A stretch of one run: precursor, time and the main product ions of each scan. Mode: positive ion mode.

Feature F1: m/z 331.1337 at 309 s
275.0189 (100), 231.0030 (40), 226.9688 (9), 180.9571 (8), 174.9416 (68), 101.0348 (5), 83.0475 (10)

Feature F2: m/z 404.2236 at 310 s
396.1350 (26), 387.3564 (43), 386.2141 (100), 369.2393 (17), 365.8843 (14), 360.0862 (18), 359.2537 (65), 349.0797 (19), 344.2563 (27), 341.2088 (21), 323.1800 (14), 317.2979 (19), 301.9956 (18), 149.8461 (12)

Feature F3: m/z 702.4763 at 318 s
695.9461 (6), 685.2863 (14), 660.3223 (6), 642.3373 (11), 639.2607 (7), 604.5891 (6), 587.2119 (5), 432.9523 (5), 387.2454 (20), 359.2759 (6), 316.3020 (100), 298.3420 (29), 284.0360 (5), 281.2688 (4)

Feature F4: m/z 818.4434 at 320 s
801.5634 (6), 800.4537 (30), 787.3838 (7), 782.0844 (6), 758.8427 (12), 755.5280 (100), 754.8586 (12), 733.4550 (7), 712.3572 (7), 503.4434 (6), 432.1830 (13), 431.1209 (8), 374.8181 (5), 369.0846 (7)

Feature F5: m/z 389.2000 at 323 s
389.2019 (18), 333.1387 (100), 332.1364 (35), 277.0743 (6), 276.0729 (5), 233.0838 (4), 175.0169 (7)

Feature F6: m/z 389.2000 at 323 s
333.1595 (100), 332.1715 (68), 331.2193 (14)

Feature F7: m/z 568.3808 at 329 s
551.3864 (4), 550.2513 (12), 523.2281 (5), 513.2907 (4), 512.2579 (5), 505.3979 (5), 182.2179 (100)

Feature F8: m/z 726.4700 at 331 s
721.0588 (20), 708.6495 (100), 691.1434 (14), 688.0392 (16), 682.4449 (20), 663.8752 (23), 621.4666 (15), 613.3062 (25), 520.3470 (33), 519.6572 (16), 503.1486 (25), 403.3492 (27), 340.3421 (34), 338.3361 (44)

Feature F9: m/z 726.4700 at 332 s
720.3344 (25), 708.4613 (100), 706.4825 (17), 693.8374 (26), 690.3658 (16), 688.5652 (14), 669.6697 (35), 651.3356 (20), 537.1426 (12), 471.4820 (12), 409.2848 (20), 340.1028 (14), 339.3042 (42), 338.3721 (37)

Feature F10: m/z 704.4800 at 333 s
687.4923 (62), 686.5082 (55), 677.6807 (57), 669.5212 (51), 659.6259 (33), 641.7023 (23), 621.3878 (23), 605.2280 (21), 470.3834 (21), 465.3916 (20), 409.3294 (40), 323.0467 (19), 318.3311 (100), 317.2329 (21)

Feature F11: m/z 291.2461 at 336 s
291.2468 (100), 274.7602 (7), 274.1552 (55), 273.1841 (63), 263.2507 (11), 245.2856 (7), 231.2931 (9), 228.2139 (4), 207.1693 (6), 199.1257 (5), 193.1242 (7), 179.2002 (4), 175.1677 (6), 151.1330 (12)

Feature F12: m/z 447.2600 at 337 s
438.6666 (10), 431.1967 (38), 429.2154 (56), 412.3301 (15), 411.1532 (18), 409.0914 (16), 405.3164 (17), 391.2227 (21), 388.1765 (100), 387.1780 (47), 384.2189 (20), 289.2160 (18), 275.1947 (12), 141.1303 (14)

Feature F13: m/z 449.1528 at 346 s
449.1520 (25), 393.0892 (100), 354.1939 (5), 337.0257 (47), 260.9942 (15)

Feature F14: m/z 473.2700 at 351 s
455.1492 (100), 454.2400 (19), 437.1943 (17), 432.9654 (30), 429.2715 (39), 428.4038 (85), 427.2887 (55), 417.1237 (24), 411.8276 (18), 401.4412 (22), 388.1791 (20), 379.2504 (18), 355.2275 (16), 342.0920 (18)

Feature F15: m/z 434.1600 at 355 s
417.3269 (8), 416.3303 (12), 402.2533 (8), 389.1606 (100), 388.1909 (23), 378.0846 (91), 377.0663 (60), 322.0459 (30), 320.9917 (39), 280.0548 (38), 279.0495 (21), 244.9285 (26), 224.0491 (8), 223.0765 (9)

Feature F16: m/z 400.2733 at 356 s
384.0556 (14), 383.2325 (52), 382.3046 (18), 368.3565 (56), 354.7913 (14), 341.2341 (39), 337.3218 (16), 323.7844 (9), 323.1482 (100), 300.2674 (93), 299.1760 (36), 267.1506 (35), 221.2501 (11), 200.1291 (17)

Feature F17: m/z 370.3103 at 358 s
360.8246 (21), 353.2823 (100), 352.3098 (52), 338.2790 (24), 329.1016 (44), 328.1880 (39), 325.3175 (56), 324.3602 (16), 312.2217 (44), 307.2753 (22), 294.3633 (32), 293.3005 (15), 245.2353 (16), 203.9802 (15)

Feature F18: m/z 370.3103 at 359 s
353.1511 (97), 352.2007 (58), 348.0041 (22), 337.9634 (38), 334.1313 (25), 329.0973 (24), 328.2511 (30), 325.2127 (100), 312.1814 (81), 307.0855 (30), 298.1877 (18), 296.1409 (21), 295.2587 (19), 294.2465 (77)

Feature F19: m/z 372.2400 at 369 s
356.1221 (83), 355.2423 (49), 354.2321 (59), 340.2053 (19), 337.3853 (13), 336.2853 (100), 328.0452 (15), 327.2151 (84), 323.2842 (35), 312.3448 (8), 309.2806 (22), 260.2862 (22), 259.1649 (18), 230.2870 (10)

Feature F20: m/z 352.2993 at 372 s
335.2200 (100), 334.2235 (55), 317.3119 (18), 316.1841 (14), 307.2043 (50), 294.2002 (28), 292.2216 (17), 289.0732 (22), 271.3318 (14), 224.1332 (22), 195.1174 (50), 194.1087 (59), 166.1155 (35), 165.1367 (15)

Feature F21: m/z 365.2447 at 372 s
334.2375 (23), 318.2426 (100), 234.1481 (16), 220.1323 (12)

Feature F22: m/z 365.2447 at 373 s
334.2438 (88), 318.1997 (100), 234.0743 (14), 220.1238 (8)

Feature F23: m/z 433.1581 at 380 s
388.2045 (21), 387.1709 (5), 377.0793 (100), 335.1581 (6), 320.9956 (37), 279.0871 (28), 244.9682 (14), 223.0051 (11), 215.0776 (11)

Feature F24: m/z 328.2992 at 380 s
274.1719 (11), 234.8593 (11), 212.1907 (11), 210.1594 (17), 158.8291 (11), 115.0362 (11), 100.0779 (13), 98.9849 (100), 94.8871 (11)

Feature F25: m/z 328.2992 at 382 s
319.6639 (6), 311.2259 (41), 310.2477 (41), 296.7604 (4), 292.3272 (9), 283.1184 (15), 275.2599 (6), 272.1217 (4), 252.9229 (100), 252.0044 (21), 250.9386 (49), 226.2017 (5), 210.1904 (4), 175.0224 (10)

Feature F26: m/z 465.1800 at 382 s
465.1830 (18), 447.1729 (5), 433.1573 (100), 409.1199 (14), 387.1957 (63), 377.0943 (38), 369.1850 (17), 331.1329 (93), 321.0305 (6), 313.1216 (4), 181.0270 (5), 117.0109 (6)

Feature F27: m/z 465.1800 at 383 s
433.1561 (100), 409.0955 (37), 387.1801 (71), 331.0432 (6)

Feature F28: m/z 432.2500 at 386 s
415.2354 (5), 387.1459 (100), 377.0518 (79), 320.9818 (33), 279.0354 (25), 244.9362 (11), 222.9996 (8), 215.0711 (10)

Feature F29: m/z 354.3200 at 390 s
345.1511 (11), 337.2553 (84), 336.2256 (41), 325.1367 (6), 322.1510 (7), 319.2891 (11), 309.1915 (18), 299.1238 (14), 298.1089 (35), 295.0490 (8), 267.7603 (7), 267.0140 (100), 175.1431 (43), 103.0663 (81)

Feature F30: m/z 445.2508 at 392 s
437.1435 (15), 436.2651 (4), 430.3058 (4), 429.0827 (100), 428.1874 (15), 427.1777 (35), 413.3191 (5), 400.1620 (6), 399.3505 (8), 385.2070 (10), 341.1911 (7), 197.1850 (4)

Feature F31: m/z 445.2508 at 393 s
445.2506 (6), 436.8776 (25), 429.2052 (100), 428.4377 (17), 427.1999 (24), 423.2945 (5), 413.2384 (12), 409.3997 (6), 403.2558 (6), 401.3039 (5), 399.2923 (14), 368.4132 (7), 341.0211 (6), 337.0776 (6)

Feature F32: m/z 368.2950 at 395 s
351.2579 (100), 350.1856 (76), 341.2213 (9), 336.1925 (12), 333.2774 (15), 332.1103 (13), 327.1457 (64), 323.3509 (48), 310.2746 (10), 305.2661 (33), 287.2466 (7), 242.1525 (7), 233.1459 (10), 117.0958 (8)

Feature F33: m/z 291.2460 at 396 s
274.2581 (77), 273.1816 (100), 263.2390 (27), 256.3055 (9), 255.2755 (8), 245.2726 (38), 235.0741 (20), 215.1958 (8), 207.1454 (9), 193.2184 (8), 181.1508 (9), 179.1367 (9), 151.1697 (17), 133.0344 (11)

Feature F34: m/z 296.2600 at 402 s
279.1924 (100), 278.2238 (23), 261.1792 (12)

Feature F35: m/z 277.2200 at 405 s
260.2068 (44), 259.2242 (79), 249.1985 (10), 245.1124 (7), 242.1778 (11), 241.1904 (14), 231.1865 (100), 221.1390 (12), 203.1199 (6), 179.0764 (25), 165.1002 (9), 161.1320 (7), 135.1532 (5), 133.0648 (14)

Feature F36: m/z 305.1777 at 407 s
305.1764 (23), 288.1978 (100), 273.1133 (5), 245.1553 (6), 245.1186 (13)

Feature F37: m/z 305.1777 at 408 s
288.2747 (61), 287.2058 (100), 277.1933 (33), 273.1359 (27), 269.2156 (10), 259.2609 (13), 249.2299 (28), 247.2290 (6), 245.1314 (43), 231.1906 (6), 217.2466 (15), 151.0446 (27), 133.1233 (9), 89.0958 (10)

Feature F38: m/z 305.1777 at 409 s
288.2381 (49), 287.1782 (100), 277.2115 (32), 273.1658 (24), 270.1711 (8), 261.0186 (7), 259.1435 (10), 249.1641 (11), 245.1594 (38), 243.2151 (6), 241.1191 (9), 235.0595 (6), 199.1496 (7), 151.0677 (37)

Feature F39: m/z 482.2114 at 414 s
474.8341 (7), 474.0437 (12), 465.2621 (100), 464.3467 (41), 453.3712 (8), 452.6740 (5), 450.1427 (9), 438.2329 (7), 437.2780 (32), 426.2359 (25), 424.4548 (7), 422.0928 (8), 406.3643 (5), 217.2432 (7)

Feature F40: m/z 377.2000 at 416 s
377.1966 (100), 359.1857 (12), 345.1701 (20), 321.0309 (4), 301.1794 (1), 285.1486 (2), 147.0217 (1), 117.0110 (2)

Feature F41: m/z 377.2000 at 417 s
360.2359 (9), 359.1937 (70), 346.2628 (6), 345.1250 (100), 321.0960 (24), 301.2371 (5)

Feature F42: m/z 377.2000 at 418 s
360.0988 (7), 359.1941 (64), 346.2058 (6), 345.1243 (100), 320.9842 (16), 301.2512 (7)

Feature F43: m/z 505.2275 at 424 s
496.2968 (18), 488.3433 (26), 487.4208 (100), 486.5420 (51), 473.2155 (25), 470.3019 (30), 469.5089 (20), 449.1841 (16), 426.0049 (19), 417.2030 (12), 360.2678 (14), 359.0098 (12), 355.1137 (12), 338.3227 (11)

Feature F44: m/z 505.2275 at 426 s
495.9786 (56), 490.7671 (14), 488.4088 (63), 487.3764 (100), 473.4635 (14), 469.3297 (21), 460.3285 (19), 449.2114 (23), 448.1344 (15), 403.1049 (14), 388.2671 (22), 318.1169 (18), 283.0435 (33), 281.0938 (20)

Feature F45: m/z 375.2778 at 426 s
357.2447 (92), 357.1501 (79), 343.2054 (22), 339.1401 (50), 329.2496 (100), 319.1139 (30), 315.2328 (41), 313.1584 (39), 311.2395 (68), 273.1867 (13), 237.0802 (13), 187.1496 (19), 177.1656 (18), 118.0763 (17)

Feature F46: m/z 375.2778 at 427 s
358.2162 (10), 357.2752 (100), 343.2650 (11), 339.2490 (6), 331.2241 (9), 330.1884 (7), 329.2501 (17), 319.1493 (9), 315.1688 (8), 313.2391 (4), 311.2062 (18), 294.3105 (4), 247.2267 (5), 170.0686 (6)

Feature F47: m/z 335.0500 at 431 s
318.2193 (16), 317.2930 (100), 305.0347 (15), 303.1827 (60), 299.1130 (15), 279.0878 (51), 263.1661 (15), 253.0175 (20), 247.1752 (14), 227.0756 (19), 223.1590 (17), 205.0948 (43), 161.0241 (54), 148.9868 (43)

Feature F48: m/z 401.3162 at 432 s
384.2051 (46), 383.2845 (100), 369.1561 (80), 356.2806 (20), 345.4236 (20), 341.2391 (35), 338.2509 (19), 324.1005 (58), 320.8757 (20), 313.1613 (19), 296.3311 (20), 295.1869 (16), 229.1249 (40), 173.1657 (19)

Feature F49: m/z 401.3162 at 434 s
393.3818 (16), 392.1861 (31), 384.3103 (32), 383.2934 (100), 369.2671 (78), 365.4364 (12), 355.3091 (28), 338.3430 (24), 324.2554 (30), 323.1562 (14), 301.2480 (30), 283.3284 (36), 229.2228 (18), 181.2314 (12)

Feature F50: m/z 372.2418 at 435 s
356.0663 (100), 355.2602 (72), 354.3869 (77), 344.2624 (16), 340.3293 (11), 337.3127 (12), 336.3691 (32), 330.0662 (23), 327.1848 (65), 323.2964 (27), 309.3364 (56), 284.3356 (9), 260.2107 (22), 259.2024 (16)

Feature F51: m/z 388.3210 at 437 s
388.3196 (7), 371.2358 (5), 332.1364 (100), 331.1329 (23), 279.2341 (9), 278.2504 (8), 276.0724 (4), 261.2235 (17), 243.2112 (5), 232.0830 (6), 231.0795 (5), 175.0168 (10), 163.1501 (5)

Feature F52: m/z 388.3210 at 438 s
371.1919 (6), 343.1931 (100), 332.1107 (20), 331.1615 (4), 296.2226 (40), 294.2593 (4), 278.2370 (66)

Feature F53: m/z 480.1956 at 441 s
480.1969 (9), 451.1682 (89), 433.1576 (54), 395.1050 (100), 387.1961 (63), 377.0943 (38), 369.1856 (6), 339.0426 (7), 331.1331 (67), 321.0312 (5), 231.0790 (7), 165.0326 (12), 117.0109 (5)

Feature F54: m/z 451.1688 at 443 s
434.2216 (6), 433.1357 (46), 419.1184 (4), 395.0729 (100), 393.9737 (7), 387.1519 (49), 331.1309 (5), 244.9084 (32), 199.0359 (4)

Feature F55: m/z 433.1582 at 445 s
388.2164 (11), 377.0365 (100), 335.1630 (8), 320.9720 (39), 279.0532 (35), 244.9489 (13), 222.9672 (11), 215.0869 (11)

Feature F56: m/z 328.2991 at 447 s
311.1613 (53), 310.2982 (21), 300.3276 (6), 296.3021 (11), 292.1313 (14), 283.1609 (26), 268.3132 (8), 252.9761 (100), 252.0524 (24), 250.8995 (55), 247.1790 (8), 187.1506 (7), 176.0250 (6), 174.9424 (13)

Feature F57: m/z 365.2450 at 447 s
365.2437 (22), 334.2379 (25), 318.2429 (100), 250.1434 (9), 239.1387 (45), 221.1282 (7), 165.1138 (8)

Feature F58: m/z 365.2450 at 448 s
347.2874 (9), 334.2284 (100), 318.2351 (95), 239.1487 (55), 195.1719 (5)

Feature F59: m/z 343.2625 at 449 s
343.2638 (72), 325.2247 (38), 313.0056 (100), 298.1316 (33), 297.2245 (81), 277.2173 (54), 242.9974 (43), 178.9577 (33), 169.1232 (38), 143.1645 (39), 116.9918 (34), 109.1018 (74), 98.9852 (42)

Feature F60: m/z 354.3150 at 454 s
339.0719 (5), 337.9745 (5), 337.1836 (75), 336.2001 (27), 326.0905 (5), 322.2339 (4), 319.1935 (7), 318.2624 (9), 309.2405 (30), 308.1883 (6), 304.3706 (5), 266.9465 (25), 175.1413 (50), 103.0397 (100)

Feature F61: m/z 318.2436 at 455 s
301.2241 (100), 300.3000 (63), 290.1891 (6), 287.1866 (7), 286.1790 (6), 283.2741 (12), 273.2164 (10), 265.2115 (7), 262.2053 (6), 248.1012 (9), 246.1421 (9), 232.1556 (10), 230.0465 (8), 199.1702 (7)

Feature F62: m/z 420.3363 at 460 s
403.3008 (17), 375.2632 (71), 357.2848 (100)

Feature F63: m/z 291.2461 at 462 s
274.2518 (59), 273.2174 (100), 261.1979 (22), 259.2594 (7), 249.2427 (14), 245.2586 (15), 235.2848 (35), 234.0930 (8), 231.2919 (8), 221.1711 (69), 217.1822 (7), 179.0939 (9), 175.2104 (7), 143.1805 (9)

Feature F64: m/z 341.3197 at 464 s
325.1602 (12), 324.2835 (19), 323.3279 (100), 310.3794 (21), 309.1937 (27), 296.2759 (14), 285.1461 (67), 278.2431 (50), 269.1582 (32), 267.0855 (85), 253.1235 (28), 241.1411 (12), 197.0943 (53), 181.1405 (10)

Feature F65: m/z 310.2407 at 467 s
310.2381 (100), 293.2140 (52), 292.2288 (17), 275.2027 (35), 274.1328 (30), 265.2178 (5), 247.2078 (30), 195.1398 (6), 179.1449 (5), 149.0977 (7), 127.1130 (8), 126.1006 (7), 125.0971 (11), 109.1020 (6)

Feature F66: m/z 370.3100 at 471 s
334.2330 (18), 328.0830 (100), 327.0807 (16), 325.2122 (16), 293.1774 (36), 279.1968 (17), 275.1667 (17), 105.0788 (11)

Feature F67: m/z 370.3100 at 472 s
353.2120 (17), 352.3044 (31), 338.2063 (8), 335.3313 (5), 334.2525 (6), 329.0109 (22), 328.1285 (15), 326.2303 (6), 325.1953 (100), 311.2126 (6), 310.2080 (6), 307.3663 (6), 280.1667 (6), 279.2525 (13)

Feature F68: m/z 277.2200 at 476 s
260.2222 (49), 259.1712 (46), 242.2621 (8), 241.2709 (11), 235.2168 (5), 231.2766 (10), 221.2013 (19), 203.1464 (7), 193.1531 (100), 179.1142 (19), 161.1302 (7), 149.1448 (5), 141.1119 (23), 137.1747 (35)

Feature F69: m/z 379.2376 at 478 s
379.2345 (20), 362.2435 (35), 347.1787 (7), 344.2328 (100), 326.2225 (6), 316.2375 (11), 298.2266 (16), 286.1904 (22)

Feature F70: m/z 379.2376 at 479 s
362.1878 (68), 361.2104 (25), 347.2478 (14), 344.2414 (100), 307.2030 (4), 306.1353 (55), 305.2307 (4), 286.1899 (6), 241.1771 (6), 219.1431 (60), 163.0993 (8)

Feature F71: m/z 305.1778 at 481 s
288.2729 (28), 287.1870 (100), 277.2867 (26), 273.1590 (18), 269.2453 (9), 263.1411 (12), 261.1435 (9), 259.2587 (45), 249.0861 (25), 247.1196 (8), 245.2370 (32), 199.1699 (8), 165.2169 (7), 151.1105 (40)

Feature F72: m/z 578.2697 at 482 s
561.3604 (9), 560.2678 (100), 533.3540 (4), 522.2097 (23), 520.2554 (19), 369.2656 (8), 128.0311 (8)

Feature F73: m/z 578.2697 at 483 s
561.2516 (8), 560.2548 (100), 533.2717 (5), 522.2061 (24), 520.2910 (24), 369.1449 (9), 128.0774 (8)

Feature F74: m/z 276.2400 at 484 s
259.1872 (100), 258.1862 (17), 241.1687 (24), 221.1406 (4), 175.0832 (6), 161.1175 (4)

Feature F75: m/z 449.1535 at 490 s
417.1112 (29), 393.0882 (100), 389.1165 (20), 373.1228 (4), 362.1271 (8), 361.1207 (6), 358.0952 (5), 357.0894 (7), 337.0260 (48), 330.1019 (9), 260.9940 (18), 221.0562 (4)

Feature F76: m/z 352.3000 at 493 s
335.3436 (100), 334.3227 (64), 324.2729 (13), 317.3251 (11), 316.3388 (41), 307.2826 (41), 296.2253 (25), 294.2065 (24), 293.0150 (19), 289.2377 (11), 282.1873 (96), 264.3163 (11), 238.1534 (14), 166.1737 (11)

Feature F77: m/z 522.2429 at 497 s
505.2091 (16), 504.4095 (9), 503.3337 (5), 493.3478 (6), 490.2878 (7), 480.2530 (100), 477.3284 (5), 466.3433 (5), 451.2880 (8), 369.2543 (6), 304.1105 (5), 303.2360 (46)

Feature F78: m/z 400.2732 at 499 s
400.2767 (9), 357.6895 (6), 339.3019 (42), 283.2052 (6), 279.2369 (6), 253.8907 (6), 221.1189 (12), 214.1816 (100), 214.0590 (25), 213.0562 (16), 209.0866 (6), 199.0767 (9), 177.0394 (6), 170.1552 (29)

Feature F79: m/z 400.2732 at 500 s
400.2690 (17), 391.9234 (16), 383.1855 (19), 382.2561 (100), 368.2166 (62), 355.2764 (19), 339.3782 (60), 337.3366 (38), 323.2065 (62), 300.1202 (40), 299.2191 (46), 267.1330 (11), 214.2065 (23), 200.1317 (18)

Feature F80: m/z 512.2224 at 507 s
503.9587 (19), 495.2261 (100), 494.5231 (28), 480.4332 (11), 477.2117 (14), 476.0744 (9), 471.1043 (5), 468.0981 (9), 467.4456 (28), 454.2440 (9), 449.3308 (7), 447.8042 (7), 431.2843 (8), 281.2094 (6)

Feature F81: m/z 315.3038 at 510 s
297.2294 (28), 297.1872 (52), 280.2311 (28), 271.1018 (25), 269.1929 (36), 259.1122 (100), 259.0956 (82), 241.1272 (26), 203.0485 (41), 187.1132 (100), 187.0764 (39), 123.1177 (29), 108.0134 (26), 103.8492 (26)

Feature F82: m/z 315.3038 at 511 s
298.3115 (14), 297.2624 (83), 285.1049 (12), 283.2065 (8), 280.3330 (8), 273.1482 (7), 271.2653 (8), 269.3333 (10), 259.1122 (100), 243.0271 (39), 231.1897 (7), 227.2052 (6), 189.1249 (5), 187.1556 (10)

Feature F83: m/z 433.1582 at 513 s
388.1980 (5), 377.0510 (100), 335.2143 (7), 320.9630 (40), 279.0240 (32), 244.9412 (16), 222.9702 (12), 215.0381 (12)

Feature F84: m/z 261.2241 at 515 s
243.1558 (100), 233.1707 (8), 187.1185 (7), 177.1643 (6), 173.1469 (7), 163.0823 (15), 161.1134 (6), 159.0075 (5), 149.0378 (12), 147.0207 (5), 135.0211 (10), 121.1459 (6)

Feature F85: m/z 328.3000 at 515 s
311.1654 (22), 309.2469 (15), 256.1642 (86), 255.1633 (23), 238.1536 (58), 237.1536 (21), 176.9350 (12), 174.9938 (23), 170.1180 (35), 108.0473 (12), 104.1156 (13), 98.9850 (100), 96.0702 (14)

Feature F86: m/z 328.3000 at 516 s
311.2066 (30), 310.2037 (53), 296.2616 (6), 292.2484 (13), 283.2063 (24), 252.9916 (100), 252.0600 (31), 251.0803 (61), 238.1822 (15), 222.2710 (5), 177.0252 (8), 175.0143 (20), 170.1513 (12)

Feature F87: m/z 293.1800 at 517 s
276.1655 (12), 275.1986 (26), 265.2361 (7), 237.1058 (100)

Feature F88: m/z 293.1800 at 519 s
276.1943 (15), 275.2040 (31), 265.2498 (4), 237.1052 (100)

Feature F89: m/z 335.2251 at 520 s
335.2267 (26), 318.3483 (23), 317.2961 (100), 307.3352 (11), 303.1128 (64), 299.2802 (9), 280.1681 (16), 279.1929 (38), 277.2793 (15), 247.1606 (12), 243.1893 (10), 223.0936 (21), 205.1375 (14), 149.0022 (17)

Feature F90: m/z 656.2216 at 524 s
647.4636 (4), 640.2926 (5), 639.4979 (16), 637.8410 (9), 612.0361 (5), 611.2232 (100), 600.1564 (9), 599.3954 (9), 596.4785 (5), 571.1207 (5)

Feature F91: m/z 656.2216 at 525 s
639.3995 (14), 638.3185 (10), 621.0368 (4), 611.2240 (100), 599.4127 (10), 551.6896 (5)

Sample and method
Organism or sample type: Mus musculus
Mass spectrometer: LTQ Orbitrap Velos
Preparation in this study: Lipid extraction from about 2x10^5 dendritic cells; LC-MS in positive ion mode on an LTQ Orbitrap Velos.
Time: 12 h
Treatment: mock inoculum
Material: dendritic cells
Method: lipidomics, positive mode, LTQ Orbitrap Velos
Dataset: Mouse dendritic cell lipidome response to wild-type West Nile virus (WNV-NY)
